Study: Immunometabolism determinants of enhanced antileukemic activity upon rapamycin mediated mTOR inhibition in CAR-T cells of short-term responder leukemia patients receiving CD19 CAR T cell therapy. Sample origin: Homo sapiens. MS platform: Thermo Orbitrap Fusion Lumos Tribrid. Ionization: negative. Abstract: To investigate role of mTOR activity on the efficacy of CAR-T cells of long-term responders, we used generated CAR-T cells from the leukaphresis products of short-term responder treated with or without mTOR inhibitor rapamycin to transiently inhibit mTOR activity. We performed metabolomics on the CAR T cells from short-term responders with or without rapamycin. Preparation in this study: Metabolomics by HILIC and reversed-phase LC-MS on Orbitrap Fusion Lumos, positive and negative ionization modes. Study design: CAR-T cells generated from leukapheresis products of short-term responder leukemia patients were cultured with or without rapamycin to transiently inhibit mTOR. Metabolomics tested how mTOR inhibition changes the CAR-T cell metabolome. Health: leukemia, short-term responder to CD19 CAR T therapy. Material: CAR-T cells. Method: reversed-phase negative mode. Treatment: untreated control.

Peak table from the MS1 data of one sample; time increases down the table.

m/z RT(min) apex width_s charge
345.9664 2.01 6.9e4 4 -
231.8849 2.02 2.2e5 15 -
213.9186 2.02 1.2e5 9 -
228.9679 2.02 9.7e4 6 -
257.9932 2.02 8.4e4 6 -
246.9346 2.02 6.9e4 5 -
180.0667 2.04 2.7e5 5 1
118.9269 2.04 1.9e5 27 -
608.0801 2.04 1.1e5 31 -
128.0420 2.04 8.1e4 4 -
658.9865 2.05 1.6e5 19 -
248.0541 2.05 1.0e5 5 -
115.0036 2.06 9.7e4 5 -
628.0567 2.07 1.7e5 20 1
206.9727 2.07 8.9e4 11 -
194.9245 2.07 8.7e4 21 -
117.9286 2.08 7.2e5 60 -
115.9207 2.08 3.5e5 13 1
157.8631 2.08 2.3e5 9 -
146.9234 2.08 1.5e5 26 -
170.9415 2.08 1.4e5 17 -
221.8425 2.08 1.3e5 11 -
159.8602 2.08 1.3e5 9 -
267.8480 2.08 9.9e4 10 -
170.8709 2.08 9.8e4 9 -
587.0302 2.08 9.5e4 24 -
223.9019 2.08 7.7e4 10 -
172.8679 2.08 7.0e4 9 -
239.9031 2.09 3.0e5 17 -
160.8421 2.09 2.5e5 14 -
219.8455 2.09 2.0e5 12 -
197.9402 2.09 1.3e5 20 -
188.9077 2.09 1.3e5 22 -
275.8797 2.09 1.2e5 9 -
174.9561 2.09 4.4e5 17 -
261.8509 2.09 3.6e5 19 1
633.1270 2.09 2.8e5 6 1
135.9020 2.09 2.7e5 11 -
285.9086 2.09 1.8e5 14 -
180.8997 2.09 1.7e5 11 -
231.9317 2.09 1.6e5 43 -
309.8567 2.09 1.2e5 9 -
342.8250 2.09 1.2e5 9 -
219.8626 2.09 1.2e5 8 -
617.9597 2.09 9.2e4 24 1
102.9488 2.09 8.8e4 17 -
136.8946 2.09 7.6e4 21 -
204.9023 2.09 7.0e4 26 -
164.9273 2.09 6.9e4 21 -
217.8655 2.10 6.9e5 8 -
190.9285 2.10 6.9e5 19 -
146.9386 2.10 4.2e5 21 -
209.8338 2.10 3.7e5 8 -
227.8945 2.10 3.6e5 9 -
125.8732 2.10 3.3e5 9 -
197.9024 2.10 2.6e5 10 -
173.9262 2.10 2.2e5 8 -
127.8703 2.10 2.2e5 9 -
192.9290 2.10 1.9e5 23 -
163.8975 2.10 1.8e5 8 -
307.8562 2.10 1.7e5 12 -
265.8509 2.10 1.6e5 9 -
664.0568 2.10 1.5e5 6 1
196.9411 2.10 1.2e5 23 -
161.8500 2.10 1.1e5 8 -
315.8641 2.10 1.0e5 10 -
257.9136 2.10 1.0e5 10 -
137.8990 2.10 8.0e4 12 -
187.8737 2.10 7.9e4 8 -
199.9362 2.10 7.4e4 21 -
184.9160 2.10 7.2e4 22 -
178.9779 2.10 7.1e4 9 -
213.8731 2.10 7.1e4 8 -
233.9309 2.11 3.0e5 19 -
129.9363 2.11 1.8e5 9 -
229.8743 2.11 1.7e5 9 -
158.9786 2.11 1.5e5 20 -
163.8470 2.11 1.2e5 8 -
101.9411 2.11 1.1e5 10 -
199.8991 2.11 1.0e5 9 -
329.8386 2.11 8.9e4 18 -
203.8444 2.11 8.6e4 8 -
350.8585 2.11 7.2e4 9 -
352.8538 2.12 4.9e5 12 -
420.8415 2.12 1.6e5 17 -
119.9075 2.12 1.5e5 8 -
172.9372 2.12 8.4e4 16 -
162.8392 2.13 2.4e5 14 -
164.8362 2.13 8.3e4 14 -
188.0565 2.13 7.8e4 6 -
259.8163 2.15 1.5e5 7 -
257.8193 2.16 4.6e5 14 -
450.8823 2.16 6.9e4 3 -
255.9382 2.17 5.3e5 12 1
211.0138 2.17 2.7e5 5 -
382.8945 2.17 2.0e5 5 -
333.9546 2.17 1.3e5 5 -
288.9568 2.17 7.2e4 11 -
179.0031 2.18 3.3e5 10 -
271.9328 2.18 2.5e5 10 -
237.9720 2.18 2.3e5 10 -
363.9954 2.18 2.1e5 8 -
222.9695 2.18 1.8e5 10 -
204.9968 2.18 1.7e5 10 -
305.9207 2.18 1.5e5 10 -
218.9484 2.18 1.4e5 9 -
176.9794 2.18 1.4e5 10 -
181.0002 2.18 1.1e5 11 -
228.9772 2.19 6.1e5 9 -
201.8021 2.19 2.1e5 25 -
263.9716 2.19 1.6e5 10 -
391.9904 2.19 1.3e5 8 -
143.0264 2.19 1.0e5 10 -
327.8687 2.19 9.0e4 10 -
262.9853 2.19 8.9e4 10 -
193.8157 2.19 8.8e4 35 -
307.9095 2.19 7.6e4 9 -
260.9622 2.20 5.4e5 9 1
241.0034 2.20 4.4e5 8 1
291.8920 2.20 3.9e5 8 1
210.9404 2.20 3.4e5 9 -
412.9356 2.20 1.4e5 8 -
261.9725 2.20 1.2e5 9 -
272.9407 2.20 9.2e4 8 -
386.9856 2.20 9.0e4 8 -
305.0235 2.21 6.7e5 6 1
331.9846 2.21 6.2e5 7 1
462.0238 2.21 4.8e5 6 1
294.0125 2.21 3.9e5 6 -
318.9976 2.21 3.8e5 7 -
409.1122 2.21 2.5e5 6 1
309.0422 2.21 2.4e5 8 1
153.8686 2.21 1.9e5 19 -
415.9670 2.21 1.9e5 7 1
615.0055 2.21 1.8e5 6 1
421.0682 2.21 1.8e5 5 1
301.0114 2.21 1.7e5 6 -
471.9792 2.21 1.6e5 6 1
339.0786 2.21 1.5e5 8 -
267.0542 2.21 1.3e5 7 -
155.8657 2.21 1.3e5 17 -
516.9765 2.21 1.2e5 6 1
370.0082 2.21 1.2e5 7 1
298.0119 2.21 1.1e5 6 -
116.9322 2.21 8.9e4 7 -
202.9779 2.21 8.6e4 8 -
327.0488 2.21 7.5e4 7 -
287.0601 2.22 6.7e5 7 1
203.9669 2.22 5.7e5 9 -
102.0276 2.22 4.8e5 6 -
353.9666 2.22 3.1e5 7 1
327.0056 2.22 2.8e5 7 1
219.0214 2.22 2.5e5 7 -
403.0953 2.22 2.4e5 5 1
279.8907 2.22 2.2e5 7 -
593.0235 2.22 2.2e5 5 1
320.9981 2.22 2.1e5 7 1
281.0432 2.22 2.1e5 6 -
281.0521 2.22 1.7e5 6 -
479.9871 2.22 1.5e5 5 1
243.9140 2.22 1.1e5 9 -
136.8917 2.22 1.0e5 28 -
218.9746 2.22 8.1e4 9 -
304.0277 2.22 7.8e4 6 -
395.9332 2.22 7.0e4 5 -
264.0719 2.23 2.5e5 6 -
249.9034 2.23 1.9e5 9 -
438.0464 2.23 8.2e4 5 -
118.0254 2.23 7.5e4 3 -
435.9259 2.23 7.4e4 7 -
295.0016 2.24 2.5e5 6 -
303.0258 2.24 1.6e5 7 -
212.9372 2.24 8.4e4 9 -
506.9477 2.24 7.6e4 6 -
119.0322 2.25 2.5e5 5 -
302.0519 2.25 1.8e5 7 1
342.0445 2.25 1.0e5 7 -
280.8798 2.25 8.8e4 7 -
117.0193 2.26 6.6e5 6 -
189.0319 2.26 6.3e5 10 1
320.0625 2.26 3.6e5 7 1
261.0531 2.26 1.4e5 4 -
291.9828 2.26 1.3e5 4 -
118.0257 2.26 8.2e4 3 -
189.0194 2.26 8.1e4 10 -
264.9603 2.26 7.0e4 9 -
431.9828 2.28 6.8e4 4 -
315.9495 2.28 1.9e5 11 -
200.9854 2.28 8.5e4 6 -
255.8223 2.29 4.9e5 7 -
341.1328 2.29 4.5e5 6 1
114.9341 2.29 2.6e5 57 -
450.8823 2.29 8.4e4 4 -
261.9418 2.29 6.7e4 4 -
221.8425 2.33 1.3e5 53 -
132.8679 2.35 8.2e4 174 -
261.8509 2.36 3.0e5 60 -
241.8920 2.36 3.0e5 60 -
265.8509 2.36 1.5e5 86 -
132.9235 2.36 1.4e5 63 -
146.9234 2.36 1.3e5 134 -
188.9077 2.36 1.2e5 172 -
163.8470 2.36 1.1e5 50 -
342.8250 2.36 1.0e5 36 -
184.9160 2.36 8.0e4 86 -
164.8362 2.36 7.4e4 42 -
197.9025 2.37 2.3e5 75 -
157.8631 2.37 2.2e5 43 -
219.8455 2.37 1.8e5 94 -
161.8500 2.37 1.1e5 43 -
203.8444 2.37 8.0e4 49 -
217.8655 2.38 6.6e5 71 -
125.8732 2.38 3.2e5 63 -
159.8602 2.38 1.4e5 50 -
267.8479 2.38 1.0e5 99 -
163.8975 2.39 1.7e5 47 -
119.9075 2.39 1.4e5 47 -
136.9098 2.40 8.5e4 169 -
275.0097 2.41 1.2e5 5 -
276.0175 2.41 1.2e5 5 -
100.9336 2.42 2.5e5 62 -
284.0255 2.42 1.0e5 5 -
144.9235 2.43 3.6e5 71 -
135.9021 2.43 2.5e5 63 -
173.9262 2.43 2.4e5 82 -
127.8703 2.43 2.1e5 51 -
164.9571 2.43 1.8e5 120 -
129.9364 2.43 1.8e5 82 -
219.8626 2.43 1.1e5 62 -
199.8991 2.43 9.3e4 70 -
205.9358 2.43 8.7e4 171 -
137.8991 2.43 8.6e4 49 -
187.8737 2.43 7.2e4 53 -
227.8945 2.44 3.1e5 75 -
275.8796 2.46 1.2e5 164 -
236.9289 2.49 2.1e5 169 -
209.9268 2.49 1.2e5 170 -
194.9244 2.50 7.9e4 133 -
309.8567 2.51 9.7e4 64 -
329.8386 2.51 8.5e4 65 -
233.9309 2.52 3.0e5 169 -
307.8562 2.52 1.9e5 168 -
420.8414 2.52 1.9e5 122 -
229.8743 2.52 1.8e5 153 -
180.8997 2.52 1.6e5 170 -
303.9137 2.52 1.2e5 169 -
130.0510 2.52 7.7e4 6 -
192.9289 2.53 1.9e5 147 -
204.9023 2.53 6.8e4 155 -
352.8537 2.55 4.9e5 97 -
101.9411 2.55 1.2e5 123 -
237.9305 2.55 8.1e4 171 -
284.0255 2.63 1.2e5 5 -
276.0175 2.64 1.3e5 6 -
275.0097 2.64 1.2e5 6 -
321.0495 2.69 2.7e5 10 1
118.9269 2.74 1.2e5 7 -
241.8828 2.74 7.9e4 62 -
218.0670 2.78 1.3e5 6 -
315.8640 2.80 1.3e5 171 -
161.0456 2.81 1.6e5 8 1
285.9085 2.83 2.2e5 171 -
239.9030 2.84 3.5e5 171 -
356.8306 2.85 7.9e4 153 -
118.9268 2.87 9.9e4 3 1
371.9009 2.98 1.0e5 169 -
118.9269 3.02 9.6e4 5 -
118.9268 3.05 9.9e4 4 -
281.9499 3.07 1.1e5 7 -
235.9440 3.08 1.2e5 7 -
267.0734 3.11 2.8e5 7 1
118.9269 3.22 8.3e4 6 -
365.8847 3.26 7.9e4 170 -
257.9135 3.33 1.4e5 171 -
146.9386 3.51 5.0e5 175 -
118.9268 3.52 7.8e4 4 -
118.9269 3.61 7.2e4 5 -
118.9268 3.67 6.9e4 2 -
129.0194 3.79 7.0e4 12 -
118.9269 3.85 6.9e4 10 -
145.9309 4.07 6.3e5 167 -
102.9488 4.30 1.0e5 175 -
258.9157 4.48 1.1e5 171 -
248.9188 4.72 1.5e5 156 -
209.0604 4.76 1.0e5 11 1
326.9034 4.76 6.8e4 154 -
178.9779 4.82 1.3e5 173 -
242.9435 4.97 1.1e5 162 -
334.9114 5.00 7.5e4 146 -
170.8710 5.06 1.0e5 171 -
256.9551 5.10 6.7e4 103 -
292.9450 5.17 6.8e4 17 -
309.9977 5.21 5.2e5 17 -
300.9766 5.21 1.3e5 18 1
313.0061 5.21 9.8e4 18 -
378.9926 5.21 9.5e4 20 1
321.0101 5.23 7.7e4 14 -
356.0031 5.23 1.6e5 17 1
223.0337 5.23 1.4e5 14 -
317.0181 5.24 1.2e5 14 -
544.0673 5.24 1.0e5 14 1
200.9653 5.24 8.1e4 358 -
266.0076 5.25 2.1e5 12 -
148.0485 5.25 2.0e5 9 -
586.1282 5.25 1.9e5 8 1
103.9203 5.25 1.5e5 13 -
181.0701 5.25 1.4e5 8 -
498.0620 5.25 1.3e5 13 -
318.0174 5.25 1.1e5 14 -
369.0373 5.25 9.0e4 14 1
251.9920 5.25 8.8e4 8 -
164.0718 5.25 8.7e4 9 -
435.0783 5.25 8.6e4 9 1
428.0795 5.25 8.0e4 10 -
594.1617 5.25 7.4e4 8 -
438.0940 5.25 6.7e4 8 -
429.0868 5.25 6.7e4 9 -
439.0902 5.26 7.2e5 8 1
386.0845 5.26 4.8e5 8 1
353.1394 5.26 4.8e5 9 1
295.0330 5.26 4.4e5 13 1
421.0535 5.26 2.8e5 10 1
123.9464 5.26 2.6e5 13 -
447.1266 5.26 2.4e5 9 1
567.2030 5.26 2.4e5 7 1
499.0692 5.26 2.3e5 10 1
301.0501 5.26 2.0e5 13 -
291.0186 5.26 1.7e5 14 1
664.1445 5.26 1.7e5 9 1
355.1155 5.26 1.7e5 8 1
279.0553 5.26 1.7e5 14 1
507.0774 5.26 1.6e5 10 1
715.2321 5.26 1.4e5 6 -
618.1389 5.26 1.3e5 8 -
352.0087 5.26 1.3e5 10 1
368.9957 5.26 1.2e5 15 -
393.0847 5.26 1.0e5 8 1
627.1548 5.26 9.6e4 7 1
384.0689 5.26 9.1e4 10 -
437.0950 5.26 7.9e4 8 -
472.0854 5.26 7.6e4 8 1
401.1211 5.26 7.4e4 9 1
482.0455 5.26 7.3e4 9 1
784.2207 5.26 7.2e4 7 1
541.2038 5.26 6.7e4 7 -
559.1669 5.27 2.0e5 7 1
420.0462 5.27 1.5e5 12 -
415.1102 5.27 1.5e5 9 -
399.1324 5.27 1.4e5 8 1
421.1273 5.27 1.3e5 9 1
619.1454 5.27 1.2e5 8 1
506.1612 5.27 1.2e5 7 1
714.2383 5.27 1.2e5 6 -
687.2803 5.27 1.1e5 6 1
254.0077 5.27 1.0e5 7 1
363.0205 5.27 1.0e5 16 -
548.1560 5.27 7.8e4 7 -
553.1600 5.27 7.7e4 8 1
104.9281 5.27 7.5e4 9 -
141.9126 5.28 1.2e5 14 -
483.0973 5.28 7.4e4 10 1
247.9976 5.29 1.5e5 13 -
387.0007 5.33 1.1e5 18 1
290.9479 5.34 1.1e5 18 -
359.9800 5.36 8.2e4 19 -
135.9021 5.40 7.4e4 224 -
157.8631 5.44 6.8e4 193 -
265.8509 5.45 7.8e4 221 -
205.8398 5.51 3.7e5 119 -
207.8368 5.51 3.7e5 119 -
215.8685 5.51 3.1e5 220 -
217.8656 5.51 2.0e5 220 -
195.8111 5.51 1.8e5 101 -
209.8338 5.51 1.2e5 116 -
192.9289 5.51 1.1e5 223 -
125.8732 5.51 1.0e5 220 -
197.9025 5.51 7.9e4 221 -
225.8974 5.52 3.2e5 222 -
229.8743 5.55 9.6e4 222 -
239.9030 5.56 2.7e5 223 -
209.9268 5.56 7.7e4 224 -
197.8081 5.59 2.3e5 102 -
199.8050 5.60 1.2e5 100 -
303.9137 5.64 8.4e4 223 -
352.8537 5.70 1.7e5 216 -
146.9235 5.74 6.8e4 224 -
257.9136 5.77 1.1e5 223 -
420.8414 5.78 8.2e4 220 -
158.9787 5.84 2.2e5 35 -
114.9517 5.84 1.5e5 139 -
227.8945 5.85 1.0e5 222 -
315.8640 5.85 1.0e5 223 -
158.9787 5.92 2.2e5 58 -
307.8562 6.10 1.2e5 222 -
102.9489 6.10 1.0e5 225 -
371.9009 6.10 8.7e4 220 -
285.9085 6.12 1.7e5 222 -
142.9466 6.25 9.5e4 102 -
158.9787 7.27 2.2e5 33 -
426.0453 7.31 7.7e4 31 -
